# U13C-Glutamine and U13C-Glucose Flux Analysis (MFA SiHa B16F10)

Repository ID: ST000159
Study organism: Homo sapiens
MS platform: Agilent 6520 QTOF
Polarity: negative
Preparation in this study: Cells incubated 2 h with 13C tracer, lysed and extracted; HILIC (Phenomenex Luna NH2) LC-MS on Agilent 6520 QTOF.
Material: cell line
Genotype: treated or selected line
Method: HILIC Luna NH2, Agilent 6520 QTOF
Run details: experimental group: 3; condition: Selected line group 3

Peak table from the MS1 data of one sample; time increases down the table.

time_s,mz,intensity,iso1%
1445,450.783,1.7e3,-
1445,270.932,1.6e3,-
1445,313.898,1.5e3,-
1446,450.830,1.2e3,-
1447,786.758,1.8e3,-
1448,276.925,1.5e3,-
1448,837.746,1.5e3,-
1448,350.859,1.2e3,-
1449,390.815,1.9e3,-
1449,410.826,1.1e3,-
1451,312.986,3.0e3,-
1452,598.820,1.5e3,-
1452,698.762,1.4e3,-
1453,551.807,2.4e3,-
1454,562.821,1.2e3,-
1455,196.993,1.4e3,-
1455,208.070,1.2e3,-
1456,614.782,1.6e3,-
1456,355.855,1.5e3,-
1457,362.898,1.3e3,-
1458,186.975,3.8e3,-
1458,314.881,3.0e3,-
1458,717.760,1.3e3,-
1459,272.881,1.8e3,-
1459,312.837,1.4e3,-
1459,654.764,1.2e3,-
1460,270.932,1.7e3,-
1460,434.834,1.4e3,-
1461,276.931,1.7e3,-
1461,390.823,1.6e3,-
1461,659.791,1.2e3,-
1462,438.879,1.3e3,-
1462,345.011,1.2e3,-
1462,460.832,1.1e3,-
1464,275.108,1.3e3,-
1464,235.922,1.2e3,-
1464,727.787,1.1e3,-
1465,742.758,1.6e3,-
1465,285.097,1.4e3,-
1465,702.795,1.2e3,-
